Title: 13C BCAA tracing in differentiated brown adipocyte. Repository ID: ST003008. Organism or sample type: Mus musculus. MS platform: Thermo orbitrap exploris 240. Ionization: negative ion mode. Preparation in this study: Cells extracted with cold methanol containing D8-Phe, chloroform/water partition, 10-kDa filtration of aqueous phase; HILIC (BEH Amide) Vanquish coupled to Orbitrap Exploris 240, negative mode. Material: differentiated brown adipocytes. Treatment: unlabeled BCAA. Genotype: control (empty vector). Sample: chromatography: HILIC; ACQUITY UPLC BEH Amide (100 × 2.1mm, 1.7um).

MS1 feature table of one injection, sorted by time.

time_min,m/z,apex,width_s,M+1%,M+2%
2.15,107.0503,5.2e5,27,-,-
2.15,284.2678,3.5e5,16,-,-
2.15,336.9645,2.7e5,15,-,-
2.15,270.9351,2.4e5,13,-,-
2.15,319.0106,1.4e5,15,-,-
2.15,106.0424,1.4e5,36,-,-
2.15,294.1793,1.3e5,19,-,-
2.15,147.9466,1.1e5,10,-,-
2.15,330.9564,1.0e5,13,-,-
2.15,136.0405,9.7e4,22,-,-
2.15,301.0001,7.9e4,11,-,-
2.17,449.1500,6.7e5,19,21,-
2.17,117.0194,3.4e5,23,-,-
2.17,231.0874,1.8e5,14,-,-
2.17,255.9608,1.8e5,14,-,-
2.17,314.9836,1.8e5,15,-,-
2.17,338.9638,1.4e5,19,-,-
2.17,174.9622,1.3e5,14,-,-
2.17,130.0146,1.3e5,41,-,-
2.17,234.0984,1.3e5,15,-,-
2.17,144.0303,1.2e5,22,-,-
2.17,197.9939,1.1e5,14,-,-
2.17,201.0771,1.0e5,21,-,-
2.17,352.9377,1.0e5,12,-,-
2.17,276.9431,1.0e5,15,-,-
2.17,163.0613,9.6e4,16,-,-
2.17,198.9913,8.8e4,5,-,-
2.17,294.1197,8.6e4,15,-,-
2.17,197.0125,8.5e4,8,-,-
2.17,194.9400,8.4e4,11,-,-
2.17,126.0309,8.0e4,16,-,-
2.18,256.9613,4.7e5,7,-,-
2.18,157.1234,4.0e5,20,-,-
2.18,365.1173,2.4e5,16,26,-
2.18,171.1391,2.3e5,22,-,-
2.18,392.9049,2.0e5,14,-,-
2.18,241.2174,1.6e5,16,-,-
2.18,327.1300,1.3e5,16,-,-
2.18,316.9824,1.3e5,16,-,-
2.18,113.9909,1.0e5,5,-,-
2.18,245.1144,9.6e4,15,-,-
2.18,222.9533,8.8e4,24,-,-
2.18,147.0300,8.6e4,20,-,-
2.18,118.9926,8.6e4,42,-,-
2.20,306.1310,3.8e5,15,-,-
2.20,199.1706,2.8e5,16,-,-
2.20,203.0854,2.4e5,18,-,-
2.20,305.0449,1.6e5,8,-,-
2.20,391.0732,1.5e5,7,-,-
2.20,227.1289,1.4e5,18,-,-
2.20,238.0933,1.4e5,12,-,-
2.20,147.0452,1.4e5,25,-,-
2.20,277.0132,1.3e5,34,-,-
2.20,214.0490,1.3e5,6,-,-
2.20,405.1149,1.2e5,6,-,-
2.20,185.1183,1.2e5,27,-,-
2.20,163.0765,9.8e4,17,-,-
2.20,337.0240,9.3e4,9,-,-
2.20,312.8992,8.9e4,4,-,-
2.20,294.9429,8.9e4,16,-,-
2.21,202.0726,6.9e5,17,-,-
2.21,309.0706,5.0e5,13,-,-
2.21,365.0111,3.8e5,7,-,-
2.21,325.1507,3.0e5,18,-,-
2.21,339.0941,2.3e5,4,-,-
2.21,145.0871,1.6e5,22,-,-
2.21,455.1419,1.6e5,12,-,-
2.21,227.0596,9.5e4,8,-,-
2.21,226.0126,8.1e4,14,-,-
2.22,184.0615,3.5e5,15,-,-
2.22,170.9911,2.3e5,7,-,-
2.22,325.0447,1.6e5,8,-,-
2.22,369.0912,1.1e5,10,-,-
2.22,383.0219,1.0e5,6,-,-
2.22,228.0646,1.0e5,14,-,-
2.22,133.0507,9.8e4,9,-,-
2.22,208.9347,8.0e4,4,-,-
2.24,213.0770,3.0e5,15,-,-
2.24,116.9726,1.9e5,15,-,-
2.24,295.1036,1.8e5,17,-,-
2.24,96.9600,1.4e5,11,-,-
2.24,201.0173,9.3e4,22,-,-
2.24,329.1244,8.4e4,9,-,-
2.25,253.0001,3.6e5,8,-,-
2.25,203.0743,3.4e5,27,-,-
2.25,171.9966,2.9e5,9,-,-
2.25,399.0714,2.2e5,9,-,-
2.25,273.0729,2.2e5,15,-,-
2.25,228.9555,1.9e5,9,-,-
2.25,357.0824,1.6e5,23,-,-
2.25,83.0251,1.2e5,29,-,-
2.25,389.0910,9.1e4,8,-,-
2.25,202.0920,8.1e4,14,-,-
2.25,201.0709,8.1e4,15,-,-
2.27,202.0837,5.6e5,18,-,-
2.27,315.0159,1.8e5,13,-,-
2.27,96.9600,1.5e5,6,-,-
2.27,96.0091,1.1e5,37,-,-
2.27,122.9786,1.0e5,6,-,-
2.28,191.0132,4.2e5,4,-,-
